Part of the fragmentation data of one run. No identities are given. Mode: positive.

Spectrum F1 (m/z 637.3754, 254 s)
mz_values = [133.0899, 177.1164, 221.1446, 144.0796, 188.1066, 89.0620, 166.0949, 210.1209, 232.1348, 199.1280, 265.1686, 87.0476, 102.0711, 309.1975, 131.0716, 178.1194, 117.0956, 155.1029];
intensity_values = [10000, 6792, 5732, 5000, 4338, 3752, 2839, 2384, 1851, 1377, 1256, 981, 921, 895, 835, 792, 757, 740];

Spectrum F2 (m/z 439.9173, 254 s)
mz_values = [89.0619, 133.0890, 439.9131, 177.1158, 124.0839, 102.0696, 437.9096, 438.2458, 80.0569, 221.1453, 144.0827, 117.0949, 437.2407, 146.0977, 166.0956, 131.0733, 134.0944, 393.2194];
intensity_values = [10000, 9189, 6978, 4226, 3252, 2410, 2313, 2297, 2192, 2129, 1880, 1501, 1438, 1405, 1221, 1044, 908, 892];

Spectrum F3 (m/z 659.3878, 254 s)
mz_values = [133.0886, 177.1171, 166.0938, 188.1075, 89.0619, 144.0796, 221.1426, 210.1208, 656.3629, 254.1505, 265.1710, 276.1611, 134.0915, 199.1265, 353.2282, 175.1016, 155.1032, 232.1355];
intensity_values = [10000, 5571, 4480, 4309, 3806, 3352, 2443, 2041, 1353, 1147, 1054, 1006, 812, 778, 760, 719, 659, 656];

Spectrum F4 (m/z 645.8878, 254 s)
mz_values = [133.0887, 177.1153, 89.0622, 644.0266, 124.0836, 155.1030, 188.1055, 221.1446, 166.0946, 102.0703, 199.1306, 144.0812, 134.0919, 645.8969, 265.1698, 254.1472, 210.1194, 131.0735];
intensity_values = [10000, 5679, 5503, 2423, 2020, 1837, 1749, 1591, 1543, 1415, 1383, 964, 785, 781, 725, 709, 698, 674];

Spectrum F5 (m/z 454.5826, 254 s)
mz_values = [452.9204, 133.0881, 89.0608, 166.0942, 144.0788, 188.1081, 177.1177, 221.1465, 233.0764, 232.1320, 331.1788, 120.0478, 111.0464, 113.0644, 277.1087, 363.1434, 87.0481, 419.2277];
intensity_values = [10000, 2937, 2019, 2019, 1764, 1472, 1349, 1226, 944, 785, 741, 670, 635, 591, 591, 573, 547, 547];

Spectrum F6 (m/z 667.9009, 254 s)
mz_values = [133.0884, 89.0617, 177.1160, 166.0929, 188.1084, 144.0821, 232.1343, 667.8979, 210.1216, 254.1512, 221.1451, 659.4056, 309.1986, 276.1602, 243.1604, 117.0920, 602.3211, 319.1726];
intensity_values = [10000, 6157, 5801, 5732, 5005, 4031, 3896, 3254, 3162, 2539, 2103, 1699, 1410, 1254, 901, 870, 850, 839];

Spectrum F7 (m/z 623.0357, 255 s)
mz_values = [623.0442, 540.0179, 478.0000, 558.0297, 476.0031, 393.9795, 413.9860, 455.9988, 541.0188, 415.9805, 331.9618, 351.9668, 457.9939, 289.9481, 479.0025, 89.0623];
intensity_values = [10000, 8304, 3030, 2307, 1752, 1184, 1157, 1134, 968, 901, 885, 654, 580, 525, 524, 451];

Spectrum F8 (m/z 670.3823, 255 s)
mz_values = [670.3890, 133.0883, 89.0622, 177.1159, 166.0930, 188.1073, 199.1322, 221.1452, 144.0791, 667.9085, 243.1546, 155.1017, 210.1203, 265.1702, 117.0945, 146.0949, 131.0762, 668.3946];
intensity_values = [10000, 5552, 2957, 2949, 1155, 1145, 1086, 1041, 812, 793, 762, 648, 638, 581, 519, 440, 436, 410];

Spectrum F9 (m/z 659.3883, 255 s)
mz_values = [133.0884, 144.0798, 166.0934, 177.1152, 89.0614, 188.1070, 221.1435, 117.0941, 232.1323, 87.0474, 210.1219, 254.1488, 659.3967, 265.1704, 155.1026, 441.2864, 656.3786, 146.0970];
intensity_values = [10000, 6431, 5908, 5259, 4570, 3508, 2893, 2325, 2079, 1721, 1383, 1273, 1236, 1080, 943, 906, 861, 806];

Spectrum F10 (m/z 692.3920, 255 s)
mz_values = [692.4012, 133.0886, 89.0610, 144.0798, 188.1080, 689.9214, 210.1200, 166.0935, 690.4255, 232.1347, 177.1152, 276.1608, 689.3929, 254.1467, 681.4108, 221.1435, 681.9005, 690.2983];
intensity_values = [10000, 1398, 972, 840, 737, 708, 687, 655, 596, 589, 488, 441, 205, 174, 163, 155, 139, 133];

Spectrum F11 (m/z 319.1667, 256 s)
mz_values = [148.0794, 166.0899, 134.0623, 194.0865, 106.0663, 176.0772, 229.1393, 149.0815, 136.0795, 124.0782, 214.0911, 132.0821, 107.0716, 229.0813, 122.0615, 257.1037, 188.0749, 135.0674];
intensity_values = [10000, 4321, 2549, 1832, 1740, 1024, 936, 787, 677, 600, 600, 561, 534, 512, 446, 418, 385, 374];

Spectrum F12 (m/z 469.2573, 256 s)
mz_values = [467.2577, 133.0888, 156.0796, 344.1812, 144.0805, 177.1157, 89.0617, 466.2984, 166.0944, 124.0828, 221.1453, 419.2323, 422.3079, 123.0457, 254.1598, 110.0731, 131.0743, 199.1816];
intensity_values = [10000, 5416, 4974, 2634, 2372, 2272, 2076, 1887, 1805, 1395, 1297, 1198, 1141, 886, 796, 738, 722, 706];

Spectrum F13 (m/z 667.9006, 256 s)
mz_values = [133.0888, 177.1156, 89.0614, 199.1275, 144.0808, 124.0833, 221.1437, 166.0933, 146.0953, 80.0562, 188.1083, 155.1017, 232.1338, 265.1653, 117.0930, 131.0728, 243.1566, 134.0925];
intensity_values = [10000, 4866, 2866, 1680, 1541, 1499, 1310, 1281, 1276, 1176, 1158, 894, 848, 840, 814, 722, 701, 642];

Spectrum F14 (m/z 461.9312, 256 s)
mz_values = [133.0889, 89.0616, 144.0793, 177.1157, 166.0935, 188.1064, 210.1174, 124.0812, 221.1378, 102.0702, 174.0760, 131.0742, 134.0952, 295.2341, 132.0822, 137.0669, 232.1359, 155.1030];
intensity_values = [10000, 8857, 5781, 5029, 2717, 2573, 1414, 1215, 1112, 1104, 1064, 969, 898, 873, 818, 659, 604, 596];

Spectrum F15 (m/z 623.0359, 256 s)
mz_values = [623.0365, 540.0108, 477.9915, 558.0214, 475.9970, 393.9727, 455.9897, 415.9748, 413.9787, 541.0092, 457.9841, 331.9570, 351.9630, 478.9964, 353.9585, 289.9465, 291.9407];
intensity_values = [10000, 8396, 2852, 1975, 1804, 1370, 1214, 1118, 1079, 1068, 805, 778, 579, 418, 405, 371, 371];

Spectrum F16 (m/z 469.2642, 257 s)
mz_values = [133.0871, 89.0607, 469.2575, 144.0776, 124.0819, 467.2538, 102.0690, 177.1142, 156.0771, 73.0294, 188.1036, 166.0914, 80.0547, 344.1814, 146.0934, 221.1402, 87.0446, 155.1015];
intensity_values = [10000, 8613, 7021, 4731, 4531, 4297, 3477, 2883, 1481, 1461, 1381, 1261, 1155, 1065, 1050, 1027, 1017, 879];

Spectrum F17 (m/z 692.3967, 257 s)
mz_values = [692.3940, 133.0871, 177.1134, 89.0604, 199.1263, 188.1047, 144.0778, 155.0992, 166.0892, 221.1395, 690.4154, 146.0946, 124.0821, 254.1483, 265.1719, 117.0937, 210.1180, 87.0454];
intensity_values = [10000, 6094, 3943, 2698, 1692, 1633, 1525, 1350, 1322, 1003, 926, 884, 826, 749, 704, 695, 611, 598];

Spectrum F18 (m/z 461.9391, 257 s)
mz_values = [89.0605, 133.0869, 102.0686, 124.0811, 177.1143, 73.0283, 155.1000, 146.0936, 144.0772, 166.0910, 80.0548, 188.1030, 134.0884, 221.1416, 111.0761, 210.1203, 178.1187, 137.0618];
intensity_values = [10000, 8286, 4973, 3462, 3447, 2058, 1998, 1622, 1306, 1250, 962, 827, 717, 629, 625, 495, 451, 435];

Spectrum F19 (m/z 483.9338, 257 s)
mz_values = [483.9338, 481.9269, 482.2635, 144.0782, 133.0866, 89.0599, 177.1136, 166.0925, 232.1314, 481.2777, 122.0638, 188.1022, 221.1374, 425.7260, 482.3394, 464.2250, 199.0954];
intensity_values = [10000, 3354, 2600, 1434, 1383, 1118, 939, 736, 484, 256, 233, 228, 228, 176, 175, 169, 146];

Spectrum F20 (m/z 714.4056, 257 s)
mz_values = [714.4053, 133.0863, 711.9277, 177.1121, 188.1058, 89.0611, 210.1199, 144.0774, 166.0945, 232.1312, 254.1461, 221.1407, 703.4105, 712.4456, 712.4138, 711.3896, 265.1705, 276.1547];
intensity_values = [10000, 1125, 1040, 1035, 982, 899, 873, 732, 728, 623, 558, 428, 415, 354, 336, 266, 225, 202];

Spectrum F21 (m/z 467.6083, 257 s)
mz_values = [133.0869, 89.0604, 177.1137, 102.0676, 144.0786, 166.0910, 156.0785, 80.0550, 221.1384, 124.0810, 73.0302, 393.2098, 188.1059, 134.0902, 87.0453, 265.1640, 155.1044, 146.0920];
intensity_values = [10000, 9326, 6353, 4170, 3169, 2915, 2166, 2052, 1731, 1652, 1638, 1537, 1477, 1310, 1069, 1069, 983, 969];

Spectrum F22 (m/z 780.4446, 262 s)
mz_values = [780.4380, 133.0857, 177.1132, 221.1405, 89.0607, 778.4603, 265.1605, 777.9681, 769.4492, 199.1278, 309.1931, 232.1315, 243.1506, 254.1437, 298.1667, 155.0977, 210.1174, 144.0757];
intensity_values = [10000, 4470, 2551, 1704, 1449, 1248, 1193, 1138, 1017, 727, 662, 637, 622, 606, 566, 562, 541, 531];

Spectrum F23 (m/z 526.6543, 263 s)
mz_values = [133.0863, 89.0601, 177.1118, 166.0887, 144.0773, 102.0669, 221.1380, 124.0803, 155.0992, 188.1038, 146.0949, 87.0454, 80.0545, 199.1271, 73.0296, 175.0968, 168.1084, 210.1142];
intensity_values = [10000, 7598, 4812, 3997, 3794, 2961, 2773, 2717, 1653, 1129, 1096, 1007, 770, 767, 703, 636, 633, 597];

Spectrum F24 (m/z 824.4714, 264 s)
mz_values = [824.4683, 133.0853, 177.1112, 89.0605, 232.1279, 265.1618, 221.1410, 822.0031, 813.4805, 199.1236, 155.1003, 822.5005, 309.1844, 254.1414, 188.1030, 644.0169, 243.1559, 485.2950];
intensity_values = [10000, 4307, 3430, 2003, 1527, 1294, 1261, 1185, 1085, 1044, 860, 810, 768, 760, 743, 659, 651, 634];

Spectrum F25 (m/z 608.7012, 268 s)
mz_values = [133.0839, 177.1097, 89.0587, 155.0968, 124.0790, 102.0666, 144.0747, 221.1353, 166.0875, 146.0912, 188.1000, 210.1135, 199.1221, 87.0442, 232.1258, 80.0530, 131.0678, 73.0274];
intensity_values = [10000, 5264, 5024, 2859, 2593, 2493, 1885, 1880, 1545, 1399, 1185, 1160, 981, 894, 867, 781, 656, 632];

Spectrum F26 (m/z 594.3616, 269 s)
mz_values = [591.3080, 343.1605, 592.3125, 133.0838, 344.1642, 177.1094, 89.0588, 345.1673, 467.2329, 466.2263, 155.0972, 124.0781, 102.0665, 146.0917, 468.2375, 188.1014, 221.1338, 166.0877];
intensity_values = [10000, 5264, 4058, 2362, 2190, 1390, 1201, 1172, 1143, 905, 706, 696, 640, 466, 409, 377, 361, 339];

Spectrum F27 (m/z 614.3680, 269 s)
mz_values = [133.0842, 177.1097, 144.0744, 89.0585, 166.0874, 611.2731, 188.1012, 221.1346, 210.1140, 155.0970, 124.0788, 102.0667, 365.1442, 146.0920, 373.1721, 612.2755, 232.1271, 265.1624];
intensity_values = [10000, 5640, 5479, 5469, 4819, 3289, 3276, 2822, 2339, 2335, 2264, 1711, 1542, 1508, 1488, 1488, 1354, 1179];

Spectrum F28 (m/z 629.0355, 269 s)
mz_values = [133.0839, 177.1097, 89.0585, 166.0874, 144.0748, 188.1002, 210.1141, 221.1353, 124.0785, 102.0655, 146.0914, 155.0971, 232.1264, 87.0430, 199.1217, 254.1386, 276.1504, 265.1609];
intensity_values = [10000, 6812, 5059, 4644, 3640, 3635, 2466, 2207, 1859, 1715, 1536, 1520, 1151, 961, 879, 821, 818, 778];

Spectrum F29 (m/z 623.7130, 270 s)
mz_values = [622.0091, 133.0815, 177.1062, 89.0572, 124.0764, 102.0642, 155.0936, 166.0852, 221.1304, 146.0891, 144.0724, 188.0969, 199.1192, 539.9886];
intensity_values = [10000, 1047, 508, 425, 277, 246, 206, 202, 190, 187, 170, 132, 124, 124];

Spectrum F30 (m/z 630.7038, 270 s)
mz_values = [133.0819, 177.1068, 89.0572, 166.0849, 144.0724, 124.0767, 155.0943, 188.0966, 210.1096, 221.1320, 146.0888, 232.1250, 102.0635, 131.0659, 199.1187, 265.1564, 80.0535, 175.0902];
intensity_values = [10000, 7891, 5151, 4893, 4099, 2312, 2271, 2263, 2050, 2046, 1512, 1129, 1060, 882, 851, 766, 764, 715];

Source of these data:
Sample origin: Homo sapiens
MS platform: maXis
Sample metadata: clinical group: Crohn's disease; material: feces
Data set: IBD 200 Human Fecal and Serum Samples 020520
